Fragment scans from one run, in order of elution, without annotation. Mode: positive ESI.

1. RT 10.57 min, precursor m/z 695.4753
<peaks>
648.429 100
648.097 88
648.766 45
505.328 32
453.285 29
649.092 28
482.304 28
409.258 26
563.370 23
117.091 23
424.265 21
419.256 21
621.405 20
389.244 19
438.780 19
438.277 18
477.295 18
453.788 17
</peaks>

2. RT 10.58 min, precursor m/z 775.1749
<peaks>
775.177 100
726.478 5
726.809 3
726.147 3
409.258 2
697.118 2
711.814 2
727.145 2
711.451 2
663.440 2
613.395 2
475.296 2
696.793 2
309.177 2
453.792 2
711.480 2
496.321 2
570.355 1
</peaks>

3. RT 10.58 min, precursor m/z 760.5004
<peaks>
760.501 100
711.802 9
712.136 7
711.467 5
712.471 4
648.430 3
419.254 2
562.355 2
697.125 2
696.794 2
648.090 2
477.299 2
333.182 2
511.326 2
186.117 2
511.822 2
89.057 2
741.147 2
</peaks>

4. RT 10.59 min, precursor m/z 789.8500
<peaks>
789.851 100
697.127 8
745.827 5
117.090 5
745.487 4
505.324 4
697.791 3
389.240 3
696.799 3
697.463 3
563.356 3
563.836 3
496.819 3
698.128 3
447.284 2
468.284 2
467.793 2
534.324 2
</peaks>

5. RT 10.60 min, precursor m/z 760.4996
<peaks>
760.500 100
711.797 6
712.138 5
711.466 4
712.469 3
186.121 2
697.119 2
409.253 2
533.337 2
696.789 1
621.414 1
389.244 1
648.087 1
380.247 1
417.253 1
475.296 1
447.291 1
505.320 1
</peaks>

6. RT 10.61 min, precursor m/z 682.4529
<peaks>
682.453 100
389.243 3
621.408 2
662.768 2
117.091 2
679.451 2
438.277 1
447.284 1
186.117 1
460.295 1
373.232 1
431.275 1
663.105 1
491.307 1
663.444 1
518.336 1
108.085 1
678.932 1
</peaks>

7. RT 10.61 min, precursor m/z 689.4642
<peaks>
424.263 100
648.095 99
482.307 89
453.284 77
648.423 68
380.240 66
511.328 63
117.089 61
395.241 61
419.253 56
467.301 56
389.246 54
409.760 54
409.261 51
366.223 51
157.120 48
505.326 48
518.332 48
</peaks>

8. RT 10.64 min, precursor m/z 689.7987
<peaks>
482.303 100
395.242 90
453.284 86
667.439 86
438.784 82
648.092 77
447.284 77
366.223 67
409.258 66
467.298 65
651.419 64
419.252 61
467.799 61
117.089 60
648.425 60
424.768 58
424.265 57
511.331 56
</peaks>

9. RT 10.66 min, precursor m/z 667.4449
<peaks>
667.445 100
648.438 7
447.285 5
648.094 4
438.285 3
389.251 2
351.219 2
467.303 2
563.372 2
108.083 2
506.328 2
409.260 2
381.233 2
648.769 1
373.226 1
186.119 1
342.220 1
429.278 1
</peaks>

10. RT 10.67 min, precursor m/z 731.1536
<peaks>
731.153 100
682.455 8
682.790 7
682.120 7
683.124 6
505.328 3
447.287 2
711.474 2
711.801 2
481.307 2
99.080 2
347.194 2
375.234 2
395.245 2
482.315 2
504.316 2
637.408 2
117.089 2
</peaks>

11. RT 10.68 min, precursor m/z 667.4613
<peaks>
667.461 100
505.338 2
438.292 2
621.422 2
648.448 2
447.297 2
380.248 1
496.837 1
554.887 1
313.201 1
380.755 1
389.256 1
563.379 1
331.214 1
496.334 1
438.798 1
648.117 1
467.812 1
</peaks>

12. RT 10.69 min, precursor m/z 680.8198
<peaks>
460.308 100
665.452 99
433.283 88
431.282 83
447.296 66
375.240 65
409.270 65
467.309 65
563.381 64
621.426 61
402.264 59
380.248 58
438.796 56
491.326 55
438.292 55
467.814 54
389.255 54
549.365 51
</peaks>

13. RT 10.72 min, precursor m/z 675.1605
<peaks>
380.260 100
409.280 96
431.295 93
447.305 87
489.335 83
496.345 75
518.363 70
438.302 65
331.215 62
460.316 59
489.833 59
563.398 57
373.247 54
389.265 53
402.270 53
467.325 52
157.126 43
673.129 43
</peaks>

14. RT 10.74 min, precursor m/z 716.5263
<peaks>
716.527 100
668.155 8
667.828 7
667.492 4
668.496 3
696.841 2
668.826 2
409.285 2
540.396 2
389.274 2
477.330 2
351.241 2
453.318 2
424.295 2
419.282 2
438.314 2
679.497 2
482.842 2
</peaks>

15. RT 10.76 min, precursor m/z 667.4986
<peaks>
667.499 100
447.322 2
438.315 1
496.360 1
380.270 1
621.459 1
505.365 1
467.337 1
389.275 1
409.294 1
563.412 1
525.385 1
371.265 1
380.772 1
467.839 1
409.793 1
175.143 1
448.328 1
</peaks>

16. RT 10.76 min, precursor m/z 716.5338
<peaks>
716.534 100
667.830 5
668.165 4
667.496 3
668.499 3
679.498 2
380.771 2
453.323 2
175.144 2
438.820 1
419.290 1
438.316 1
535.378 1
505.366 1
668.833 1
563.416 1
482.343 1
569.409 1
</peaks>

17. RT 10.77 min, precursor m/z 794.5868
<peaks>
794.589 100
745.892 12
746.227 10
667.496 6
745.549 5
731.203 4
682.513 4
731.548 3
740.868 3
682.852 3
716.530 3
730.866 3
746.569 3
175.144 3
468.328 3
667.827 3
668.166 3
489.359 3
</peaks>

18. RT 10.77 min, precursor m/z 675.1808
<peaks>
447.319 100
389.277 79
402.288 71
660.216 68
672.822 68
467.340 67
505.366 63
409.290 62
431.809 62
460.327 61
576.413 55
380.268 53
115.084 51
438.311 51
673.160 51
373.259 46
344.240 43
518.875 42
</peaks>

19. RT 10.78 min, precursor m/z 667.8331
<peaks>
667.833 100
467.339 2
447.323 1
389.274 1
621.460 1
563.414 1
505.367 1
409.292 1
380.269 1
496.360 1
438.314 1
313.217 1
371.266 1
438.816 1
351.245 1
331.229 1
409.793 1
496.859 1
</peaks>

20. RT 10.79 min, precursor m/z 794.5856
<peaks>
794.586 100
746.228 10
745.882 8
745.548 6
403.271 6
667.502 5
667.829 5
716.525 5
668.155 5
682.499 4
730.885 4
746.876 4
746.557 4
731.225 4
716.858 3
510.354 3
512.354 3
668.503 3
</peaks>

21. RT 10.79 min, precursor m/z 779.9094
<peaks>
779.909 100
731.211 21
730.873 14
667.495 13
731.544 12
731.878 10
667.836 7
716.199 6
732.222 6
668.160 5
732.545 5
461.305 4
520.378 4
511.372 4
668.494 4
519.365 3
395.270 3
724.524 3
</peaks>

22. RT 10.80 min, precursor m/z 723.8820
<peaks>
667.830 100
667.494 48
668.164 39
701.860 23
701.523 18
668.504 17
475.341 15
405.271 14
446.313 12
682.176 12
133.094 12
668.840 12
496.352 12
447.317 12
409.287 11
504.857 11
347.229 11
117.099 10
</peaks>

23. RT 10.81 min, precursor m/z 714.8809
<peaks>
667.497 100
667.832 93
668.164 62
668.831 34
668.498 30
438.312 30
419.287 27
679.500 26
424.301 23
409.293 23
389.276 22
482.345 21
395.276 21
709.513 20
447.323 19
621.464 19
467.340 18
453.824 17
</peaks>

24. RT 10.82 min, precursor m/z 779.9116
<peaks>
779.910 100
731.546 8
730.878 7
731.212 6
667.497 5
716.195 4
731.873 4
667.833 3
716.523 3
732.213 3
563.423 3
403.268 3
447.317 2
475.333 2
774.623 2
533.379 2
388.772 2
431.301 2
</peaks>

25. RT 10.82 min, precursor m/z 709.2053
<peaks>
667.834 100
667.499 94
395.276 39
424.302 38
447.320 36
402.286 35
668.164 35
438.314 34
380.274 32
540.393 30
117.100 30
482.345 27
460.334 26
505.370 26
175.143 25
424.801 24
467.340 24
487.362 24
</peaks>

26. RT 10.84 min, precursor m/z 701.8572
<peaks>
701.857 100
505.371 2
547.401 2
409.289 2
679.504 2
438.315 2
117.098 2
389.274 2
489.352 2
447.321 1
460.334 1
666.501 1
682.513 1
491.349 1
402.289 1
431.303 1
563.409 1
682.239 1
</peaks>

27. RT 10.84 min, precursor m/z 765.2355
<peaks>
765.235 100
716.867 13
716.534 10
716.201 7
717.208 6
717.536 3
410.279 2
497.859 2
417.283 2
460.331 2
389.282 2
469.339 2
477.334 2
372.258 2
667.497 2
701.854 2
709.505 2
403.257 2
</peaks>

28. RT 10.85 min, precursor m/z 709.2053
<peaks>
667.499 100
667.830 62
707.510 52
668.169 42
175.144 40
424.302 40
467.342 40
481.334 39
447.322 37
482.344 36
438.314 35
395.278 33
511.868 33
424.801 30
117.099 29
409.286 29
511.372 29
453.320 28
</peaks>

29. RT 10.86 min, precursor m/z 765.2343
<peaks>
765.234 100
716.868 8
716.533 8
716.195 4
701.517 3
497.349 2
717.533 2
402.284 2
717.200 2
518.379 2
380.272 2
117.099 2
716.948 2
409.789 2
533.376 2
468.822 1
381.251 1
555.399 1
</peaks>

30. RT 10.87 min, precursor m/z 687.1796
<peaks>
687.180 100
667.497 22
667.832 19
668.163 8
505.368 5
668.502 4
685.493 4
438.316 3
496.363 3
447.321 3
545.401 3
467.347 3
313.218 3
445.303 3
679.506 3
342.240 2
186.135 2
390.281 2
</peaks>

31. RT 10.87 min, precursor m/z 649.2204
<peaks>
649.221 100
647.474 18
447.324 11
158.974 10
490.348 9
526.382 9
327.242 9
424.307 9
583.427 8
175.042 7
640.483 7
476.812 7
554.417 7
90.981 7
343.253 7
620.159 7
409.799 6
541.726 6
</peaks>

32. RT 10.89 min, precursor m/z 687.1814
<peaks>
687.182 100
667.501 5
447.324 4
685.500 3
667.830 2
679.505 2
668.165 2
389.277 2
438.315 2
409.292 2
467.837 2
563.414 2
380.271 2
467.338 2
313.220 2
496.363 2
612.455 2
505.363 1
</peaks>

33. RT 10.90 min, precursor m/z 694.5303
<peaks>
489.351 100
438.319 91
409.293 85
431.310 85
460.330 82
375.259 79
447.323 78
491.357 74
402.785 74
402.279 71
186.134 69
313.221 67
525.880 64
467.340 61
505.368 60
373.268 60
431.811 59
117.098 58
</peaks>

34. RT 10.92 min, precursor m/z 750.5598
<peaks>
750.560 100
702.190 7
701.525 6
701.861 5
702.530 4
702.855 2
505.365 2
447.321 2
475.335 2
409.290 2
460.336 2
344.235 2
389.275 2
446.312 2
687.173 2
731.196 1
489.849 1
467.341 1
</peaks>

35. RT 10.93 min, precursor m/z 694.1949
<peaks>
467.337 100
117.097 78
489.355 68
460.332 64
409.293 60
402.289 59
438.317 59
496.362 54
576.930 54
175.144 52
351.249 50
525.380 48
505.365 48
496.870 48
692.511 45
518.389 44
186.137 43
313.219 42
</peaks>

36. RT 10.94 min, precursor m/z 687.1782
<peaks>
687.178 100
447.320 2
685.491 2
409.290 2
438.315 2
621.457 2
467.335 1
389.273 1
505.366 1
380.269 1
563.412 1
496.359 1
679.500 1
525.382 1
554.408 1
438.817 1
467.838 1
117.098 1
</peaks>

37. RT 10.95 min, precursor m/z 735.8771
<peaks>
735.878 100
687.176 18
687.512 18
686.839 15
716.522 7
687.848 6
688.191 5
716.859 4
540.390 3
395.272 3
679.500 3
696.511 2
438.311 2
389.279 2
687.634 2
342.747 2
147.113 2
206.154 2
</peaks>

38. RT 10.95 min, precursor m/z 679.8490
<peaks>
409.291 100
447.318 74
496.358 56
525.380 55
438.816 51
438.315 48
380.267 46
389.274 45
409.790 44
467.334 42
117.098 39
313.215 38
371.262 36
331.226 35
505.364 35
437.301 35
496.860 33
467.841 32
</peaks>

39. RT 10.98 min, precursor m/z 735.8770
<peaks>
735.877 100
687.175 19
687.509 16
686.843 13
687.843 6
688.176 4
175.141 3
313.213 3
395.271 3
477.326 2
505.360 2
453.317 2
431.307 2
733.541 2
482.336 2
467.338 2
496.363 2
157.111 2
</peaks>

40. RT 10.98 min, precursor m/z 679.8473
<peaks>
467.335 100
409.293 96
438.311 87
380.266 77
496.357 70
389.273 58
447.316 51
117.098 51
525.382 48
409.793 48
467.841 43
438.813 40
505.364 39
554.404 37
233.188 36
313.214 35
563.410 34
525.883 33
</peaks>

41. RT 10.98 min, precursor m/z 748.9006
<peaks>
701.853 100
701.516 68
702.189 68
702.517 48
447.314 31
446.309 29
562.903 25
389.271 25
405.274 24
505.368 24
409.292 23
621.457 23
347.220 23
504.867 22
562.396 21
745.215 20
504.362 19
417.285 19
</peaks>

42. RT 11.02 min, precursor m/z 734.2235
<peaks>
686.840 100
687.175 97
687.507 62
687.846 23
438.312 18
395.274 14
731.206 14
540.383 13
679.503 12
688.515 12
361.239 11
688.175 11
389.277 11
380.267 11
496.357 10
467.332 10
419.287 10
651.471 9
</peaks>

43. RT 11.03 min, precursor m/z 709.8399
<peaks>
687.174 100
687.510 93
686.841 87
687.844 28
706.183 13
688.174 11
706.527 11
707.182 11
674.976 9
688.523 7
707.503 6
708.003 5
706.859 5
688.266 5
402.278 5
491.342 5
686.635 4
708.258 4
</peaks>

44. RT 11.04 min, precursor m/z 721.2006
<peaks>
721.201 100
701.852 8
701.513 7
702.184 5
563.408 5
409.790 3
718.508 3
702.513 3
518.872 3
175.143 3
719.021 3
351.244 3
718.764 3
686.005 2
496.356 2
467.837 2
685.477 2
409.286 2
</peaks>

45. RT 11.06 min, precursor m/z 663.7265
<peaks>
663.727 100
90.984 14
255.067 13
526.358 11
598.937 11
380.267 10
432.305 10
395.268 9
534.375 9
351.244 9
393.234 9
462.822 9
581.382 8
286.110 8
492.380 8
91.060 7
209.805 7
480.659 7
</peaks>

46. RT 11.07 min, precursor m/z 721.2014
<peaks>
721.202 100
117.098 3
433.304 3
489.346 3
438.316 3
701.859 2
719.003 2
518.379 2
409.287 2
380.266 2
549.390 2
373.251 2
447.317 2
460.316 2
431.303 2
554.401 2
389.270 2
335.231 1
</peaks>

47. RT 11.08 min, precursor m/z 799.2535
<peaks>
799.254 100
750.550 11
687.188 7
686.842 5
750.883 5
577.390 4
606.954 4
342.231 4
467.332 4
525.873 4
720.866 4
750.216 4
751.223 4
687.838 3
461.311 3
754.204 3
226.963 3
664.995 3
</peaks>

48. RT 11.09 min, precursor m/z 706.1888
<peaks>
706.190 100
687.176 46
686.844 30
687.509 21
702.525 9
687.845 8
447.315 6
703.195 6
702.850 6
389.273 5
380.270 5
438.317 5
703.524 5
387.252 5
467.341 4
466.334 4
390.284 4
496.858 3
</peaks>

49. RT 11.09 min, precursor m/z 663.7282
<peaks>
663.726 100
621.440 11
467.340 8
525.368 7
438.308 7
409.280 7
313.213 7
476.363 6
657.135 6
367.250 6
227.142 6
453.822 6
649.226 6
331.227 6
496.358 6
491.833 6
389.272 6
556.381 6
</peaks>

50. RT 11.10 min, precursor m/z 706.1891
<peaks>
706.189 100
687.178 18
687.508 16
686.845 12
702.859 4
688.175 4
467.333 4
467.843 4
186.135 4
409.289 4
702.521 4
621.454 3
380.268 3
703.211 3
674.740 3
447.318 3
525.386 3
687.847 3
</peaks>

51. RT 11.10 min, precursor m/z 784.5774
<peaks>
784.579 100
735.877 20
736.209 12
735.538 12
736.541 8
736.884 7
352.737 5
591.440 3
721.190 3
540.376 3
765.906 3
467.831 3
526.876 3
549.384 3
738.500 3
765.561 3
737.545 3
692.018 2
</peaks>

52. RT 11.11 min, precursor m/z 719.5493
<peaks>
447.319 100
431.304 90
489.351 90
117.098 85
460.331 84
389.273 72
547.390 71
496.362 70
665.481 69
433.307 65
186.136 59
467.333 59
438.313 57
505.363 55
233.185 54
373.264 54
99.085 51
554.400 49
</peaks>

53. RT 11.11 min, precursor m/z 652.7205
<peaks>
652.721 100
405.272 15
374.253 12
424.303 11
577.390 10
649.217 9
449.298 9
540.899 9
437.256 9
638.710 8
177.126 8
448.350 8
555.920 8
373.764 8
568.442 8
578.425 8
542.403 8
432.823 8
</peaks>

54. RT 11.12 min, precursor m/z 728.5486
<peaks>
686.840 100
706.860 80
706.527 74
706.195 55
687.174 46
687.512 36
482.341 29
482.837 27
447.318 26
424.298 23
438.313 23
545.403 23
361.242 22
707.193 21
433.305 21
431.306 20
459.326 20
419.286 20
</peaks>

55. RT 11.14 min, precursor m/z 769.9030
<peaks>
769.901 100
721.200 13
721.534 12
720.866 10
721.866 6
722.210 5
750.550 4
706.524 3
447.315 3
380.763 3
540.389 3
446.316 2
322.220 2
158.971 2
467.833 2
489.347 2
373.252 2
467.843 2
</peaks>

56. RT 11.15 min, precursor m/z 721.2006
<peaks>
721.201 100
409.290 1
489.347 1
438.313 1
431.299 1
460.326 1
402.283 1
380.265 1
547.395 1
351.243 1
679.499 1
518.373 1
389.271 1
447.317 1
554.399 1
117.097 1
549.392 1
496.858 1
</peaks>

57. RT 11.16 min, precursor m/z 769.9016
<peaks>
769.903 100
721.202 17
721.536 12
720.868 11
721.865 8
722.198 4
482.836 4
750.540 4
562.398 3
679.499 3
389.278 3
417.791 3
504.350 3
446.304 2
563.416 2
322.220 2
598.431 2
475.327 2
</peaks>

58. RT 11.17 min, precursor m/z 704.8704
<peaks>
496.359 100
389.272 83
447.321 81
438.312 80
621.455 78
679.499 78
380.269 76
467.336 75
701.853 70
702.523 69
702.182 68
525.382 59
409.289 59
496.860 57
186.135 56
175.142 55
505.363 54
467.839 53
</peaks>

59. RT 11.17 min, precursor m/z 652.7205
<peaks>
652.723 100
349.198 12
598.427 12
433.303 10
367.246 10
467.331 9
650.596 9
556.375 9
117.101 8
396.260 7
447.313 7
380.252 7
407.274 7
649.729 7
487.855 7
186.135 6
158.983 6
241.179 6
</peaks>

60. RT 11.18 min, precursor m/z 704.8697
<peaks>
438.313 100
467.335 93
447.317 92
389.272 71
186.132 71
409.289 71
621.456 68
380.267 67
467.836 65
505.364 64
496.359 57
701.854 51
409.790 47
563.407 46
117.098 46
496.855 43
554.403 41
679.500 39
</peaks>

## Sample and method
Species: Mus musculus
MS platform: maXis
Run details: treatment: GOS in drinking water; method: C18 reverse phase, positive ESI LC-MS/MS; treatment stage: Treatment; time: day of treatment: d3; material: feces
